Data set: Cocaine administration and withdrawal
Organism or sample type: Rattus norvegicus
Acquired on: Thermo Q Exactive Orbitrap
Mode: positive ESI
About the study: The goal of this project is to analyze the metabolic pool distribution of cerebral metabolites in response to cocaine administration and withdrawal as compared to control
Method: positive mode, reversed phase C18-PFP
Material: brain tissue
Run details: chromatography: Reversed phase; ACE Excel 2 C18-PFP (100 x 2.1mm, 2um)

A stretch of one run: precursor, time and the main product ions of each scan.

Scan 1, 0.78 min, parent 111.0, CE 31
top (>70%):
83.1
high (30-70%):
67.2, 69.1, 93.2
mid (10-30%):
57.3, 68.1, 82.1, 84.2, 101.2
low (<10%):
55.1, 65.3, 78.3, 81.3, 89.0, 91.2, 92.3, 94.1, 95.0, 101.8, 111.1

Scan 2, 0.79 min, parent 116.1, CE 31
top (>70%):
70.1
low (<10%):
116.2

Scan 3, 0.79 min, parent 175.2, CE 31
top (>70%):
112.1, 129.0
mid (10-30%):
157.1
low (<10%):
70.2, 113.1, 115.0, 116.2, 139.3, 140.0, 158.2

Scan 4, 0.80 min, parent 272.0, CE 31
top (>70%):
254.9
low (<10%):
93.1

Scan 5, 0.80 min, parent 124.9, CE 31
top (>70%):
107.1
high (30-70%):
81.2, 97.1, 106.2
mid (10-30%):
69.2, 82.1, 83.2, 96.3, 108.2
low (<10%):
55.2, 57.2, 58.1, 68.2, 79.2, 80.2, 89.2, 95.1, 97.9, 109.1

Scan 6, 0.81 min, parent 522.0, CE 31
top (>70%):
486.6
high (30-70%):
324.9
mid (10-30%):
485.8, 504.7
low (<10%):
288.9, 342.8, 503.8

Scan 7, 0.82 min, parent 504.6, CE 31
top (>70%):
324.9
high (30-70%):
486.9
mid (10-30%):
235.4, 281.1, 406.1, 411.9, 485.8
low (<10%):
145.1, 223.1, 227.4, 228.3, 282.0, 283.1, 328.1, 342.1, 354.5, 358.2, 430.0, 433.4, 451.2, 452.0, 460.5

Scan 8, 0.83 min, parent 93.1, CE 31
top (>70%):
75.2
low (<10%):
57.1

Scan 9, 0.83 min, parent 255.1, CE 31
top (>70%):
123.1

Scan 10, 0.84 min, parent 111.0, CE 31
top (>70%):
69.1, 83.1, 93.1
mid (10-30%):
55.1, 67.1, 68.2, 111.2
low (<10%):
57.2, 65.1, 69.9, 81.5, 84.2, 94.1, 95.1, 96.4, 101.1, 103.2

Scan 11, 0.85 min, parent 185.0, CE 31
top (>70%):
86.2
high (30-70%):
110.2, 166.2, 167.2
mid (10-30%):
60.1, 93.2, 125.1, 138.3, 139.1, 141.1, 142.2, 149.0, 156.3, 157.2, 168.1
low (<10%):
84.1, 87.2, 94.2, 105.3, 109.2, 140.0, 176.3

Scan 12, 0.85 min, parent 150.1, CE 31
top (>70%):
132.1
high (30-70%):
121.1, 123.2, 131.2, 133.2, 150.2
mid (10-30%):
103.1, 104.2, 109.2, 122.2
low (<10%):
74.2, 86.1, 95.3, 100.0, 102.1, 105.1, 107.2, 108.2, 116.9, 129.9, 134.2, 135.1

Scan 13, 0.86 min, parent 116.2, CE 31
top (>70%):
70.1
low (<10%):
84.1, 97.0, 98.1, 116.1

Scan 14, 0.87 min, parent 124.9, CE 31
top (>70%):
97.0, 107.2
high (30-70%):
81.1
mid (10-30%):
68.2, 69.2, 79.2, 80.1, 82.1, 96.0, 106.1, 108.0, 125.1
low (<10%):
55.7, 57.2, 72.2, 83.1, 84.1, 88.3, 98.2, 109.2

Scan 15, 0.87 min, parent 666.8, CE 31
top (>70%):
325.0
high (30-70%):
463.4, 567.9, 569.1, 636.4, 648.4, 649.1
mid (10-30%):
325.7, 446.1, 550.9, 574.1
low (<10%):
401.0, 531.9

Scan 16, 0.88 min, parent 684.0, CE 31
top (>70%):
324.9, 486.8, 648.6
mid (10-30%):
341.0, 355.3, 399.2, 429.0, 485.6, 504.6, 666.0, 666.9
low (<10%):
248.2, 265.2, 277.1, 281.0, 433.2, 468.9, 529.0, 565.0, 639.5

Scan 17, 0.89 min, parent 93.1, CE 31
top (>70%):
75.2
low (<10%):
57.1

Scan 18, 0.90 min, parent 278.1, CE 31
top (>70%):
260.1

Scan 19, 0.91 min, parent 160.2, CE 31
top (>70%):
60.1, 101.1
low (<10%):
55.2, 61.2, 83.1, 102.1, 142.1, 143.1

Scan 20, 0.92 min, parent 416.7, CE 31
top (>70%):
324.0
high (30-70%):
123.1, 244.2, 255.0, 325.1, 398.2
mid (10-30%):
240.4, 254.2, 262.2, 318.1, 319.0, 328.2, 329.0, 351.2, 363.1, 389.1, 399.2, 399.8, 406.8
low (<10%):
183.0, 257.2, 285.2

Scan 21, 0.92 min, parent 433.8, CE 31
top (>70%):
416.9
high (30-70%):
254.9
mid (10-30%):
325.0, 416.0
low (<10%):
238.1, 322.2, 341.0, 353.3, 387.4, 390.2, 414.4

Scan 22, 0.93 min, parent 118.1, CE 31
top (>70%):
72.2

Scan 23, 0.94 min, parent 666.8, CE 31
top (>70%):
505.0
high (30-70%):
271.6, 352.6
mid (10-30%):
310.8, 372.2

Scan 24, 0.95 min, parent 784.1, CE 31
top (>70%):
324.9, 486.7
mid (10-30%):
485.9, 648.7
low (<10%):
271.1, 289.0, 342.2, 342.9, 450.7, 484.7, 504.3, 504.9, 648.0, 666.0, 666.8

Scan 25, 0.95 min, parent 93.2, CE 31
top (>70%):
75.1
low (<10%):
57.1

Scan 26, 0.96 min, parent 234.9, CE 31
top (>70%):
118.2
low (<10%):
72.2, 163.1, 178.1, 179.2, 189.1, 190.1, 191.1, 193.2, 204.0, 216.3, 217.1, 218.0, 234.9

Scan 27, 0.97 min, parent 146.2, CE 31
top (>70%):
87.1, 128.1
high (30-70%):
104.2, 129.1
mid (10-30%):
60.1, 86.2
low (<10%):
85.2, 88.2, 99.1, 100.1, 105.2, 111.0, 127.1, 130.1, 146.2

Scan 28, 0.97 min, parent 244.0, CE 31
top (>70%):
112.2

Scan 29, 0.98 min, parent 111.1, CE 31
top (>70%):
84.2, 94.1
high (30-70%):
82.1, 83.2
mid (10-30%):
69.2, 111.2
low (<10%):
55.3

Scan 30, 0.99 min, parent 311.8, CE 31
top (>70%):
118.1
low (<10%):
195.1, 214.1, 261.1, 266.0, 293.1, 294.1

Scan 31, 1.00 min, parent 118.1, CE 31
top (>70%):
72.1

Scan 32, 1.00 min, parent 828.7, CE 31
top (>70%):
324.9
high (30-70%):
486.8, 648.6, 783.0
mid (10-30%):
261.7, 374.0

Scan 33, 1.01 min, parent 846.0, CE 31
top (>70%):
629.7, 666.9
high (30-70%):
325.0, 487.0, 683.7, 723.7, 803.0, 810.0, 814.4
mid (10-30%):
265.1, 460.5, 486.0, 648.0, 785.4, 807.6, 828.4
low (<10%):
761.1

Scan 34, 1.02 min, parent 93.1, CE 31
top (>70%):
75.1
low (<10%):
57.1

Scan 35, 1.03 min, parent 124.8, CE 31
top (>70%):
107.1
high (30-70%):
97.1
mid (10-30%):
68.1, 69.1, 81.2, 96.1, 106.0
low (<10%):
57.0, 63.1, 79.2, 80.0, 82.1, 83.2, 93.8, 108.1, 125.1

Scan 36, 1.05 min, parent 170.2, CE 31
top (>70%):
124.2
mid (10-30%):
153.0

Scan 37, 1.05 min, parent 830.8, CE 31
top (>70%):
486.6, 648.7
high (30-70%):
324.9, 810.9
mid (10-30%):
487.6, 649.9, 666.7, 810.3
low (<10%):
289.1, 325.9, 342.5, 450.6, 484.2, 485.8, 503.7, 504.7, 506.0, 612.8, 648.0, 665.8, 667.6, 811.9

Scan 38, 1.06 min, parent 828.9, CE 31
top (>70%):
325.0, 648.8
high (30-70%):
486.2, 486.9, 810.8
mid (10-30%):
513.6, 666.6, 770.9
low (<10%):
241.3, 271.3, 288.7, 306.6, 412.6, 484.9, 504.6, 612.7, 631.0, 661.0, 667.4, 711.1, 809.2, 810.0

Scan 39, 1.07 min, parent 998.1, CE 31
top (>70%):
324.9, 486.8
high (30-70%):
648.8
mid (10-30%):
486.0, 648.1, 666.9, 810.7
low (<10%):
288.9, 342.7, 450.9, 485.0, 504.7, 612.6, 646.9, 666.3, 828.8

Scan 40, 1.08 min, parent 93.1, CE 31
top (>70%):
75.0
mid (10-30%):
57.1

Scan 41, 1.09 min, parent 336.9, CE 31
top (>70%):
169.1

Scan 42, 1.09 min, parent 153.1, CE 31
top (>70%):
136.0
high (30-70%):
107.1
low (<10%):
102.1

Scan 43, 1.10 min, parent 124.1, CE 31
top (>70%):
124.0
low (<10%):
58.2, 67.0, 77.1, 79.3, 80.2, 81.2, 95.4, 97.1, 106.2

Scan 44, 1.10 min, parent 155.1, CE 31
top (>70%):
137.1, 138.1
high (30-70%):
109.1
mid (10-30%):
108.1
low (<10%):
102.1, 107.1, 136.3

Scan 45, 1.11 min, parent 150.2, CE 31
top (>70%):
133.0
mid (10-30%):
104.1

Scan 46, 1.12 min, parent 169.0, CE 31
top (>70%):
141.0
mid (10-30%):
151.1, 152.0
low (<10%):
78.2, 123.1, 124.1, 126.2, 142.1, 153.0, 169.0

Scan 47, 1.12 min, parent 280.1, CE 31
top (>70%):
262.2

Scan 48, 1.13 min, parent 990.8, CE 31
top (>70%):
972.0
high (30-70%):
865.2, 930.6
mid (10-30%):
325.1, 811.3, 926.1, 967.9

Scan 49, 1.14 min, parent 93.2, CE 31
top (>70%):
75.0
low (<10%):
57.1

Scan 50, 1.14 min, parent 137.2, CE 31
top (>70%):
119.1
high (30-70%):
137.1
mid (10-30%):
65.1, 81.1, 95.2, 110.1, 118.4
low (<10%):
57.3, 67.2, 73.1, 78.1, 85.1, 90.2, 91.2, 93.2, 94.1, 100.1, 101.1, 107.2, 108.1, 109.2, 120.1

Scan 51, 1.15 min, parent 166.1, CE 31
top (>70%):
148.9
low (<10%):
120.1, 124.2, 131.1, 138.2, 147.1

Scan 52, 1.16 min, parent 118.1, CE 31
top (>70%):
72.1
low (<10%):
100.1

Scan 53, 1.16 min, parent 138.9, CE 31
top (>70%):
121.1
mid (10-30%):
83.0
low (<10%):
69.2, 79.1, 81.2, 93.2, 95.1, 96.2, 97.2, 101.1, 110.2, 111.2, 120.1, 122.1

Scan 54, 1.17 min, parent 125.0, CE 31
top (>70%):
107.1
high (30-70%):
97.1
mid (10-30%):
69.2, 81.0, 96.2, 106.0, 108.1
low (<10%):
57.2, 67.2, 68.2, 70.2, 79.2, 82.2, 83.2, 84.2, 87.9, 93.2, 95.1, 98.2, 101.3, 109.2, 125.0

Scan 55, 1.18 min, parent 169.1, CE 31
top (>70%):
141.1, 151.1
mid (10-30%):
123.1, 152.1
low (<10%):
95.2, 99.1, 107.1, 109.2, 111.3, 122.3, 124.2, 125.1, 126.1, 127.2, 133.2, 137.1, 140.4, 142.1, 150.0, 153.1, 169.1

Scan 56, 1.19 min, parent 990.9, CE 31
top (>70%):
649.0, 811.0, 929.7
high (30-70%):
325.2, 486.2, 648.3, 882.0, 972.4
mid (10-30%):
342.3, 687.0, 810.4, 927.1

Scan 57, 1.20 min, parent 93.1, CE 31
top (>70%):
75.0
mid (10-30%):
57.1

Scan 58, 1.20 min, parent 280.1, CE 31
top (>70%):
262.2
low (<10%):
204.9

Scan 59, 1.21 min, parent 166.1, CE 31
top (>70%):
149.0
mid (10-30%):
120.1, 124.0
low (<10%):
114.1, 116.1, 119.2, 123.1, 131.0, 133.1, 134.0, 137.2, 138.2, 147.1, 150.1, 166.1

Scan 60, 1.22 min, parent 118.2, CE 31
top (>70%):
72.1
low (<10%):
100.1

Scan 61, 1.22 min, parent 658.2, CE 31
top (>70%):
548.9
high (30-70%):
567.3, 586.4, 595.0, 608.3, 609.5, 648.9
mid (10-30%):
234.2, 399.6, 423.4, 464.4, 497.5, 504.1, 511.7, 547.5, 603.7, 610.6

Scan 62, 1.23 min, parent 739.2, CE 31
top (>70%):
721.4
high (30-70%):
231.2, 535.4, 596.4, 688.7, 711.9, 713.4, 720.5
mid (10-30%):
274.1, 559.3, 654.3

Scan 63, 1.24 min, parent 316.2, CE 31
top (>70%):
137.1, 154.1
mid (10-30%):
298.1
low (<10%):
91.0, 119.0, 280.2
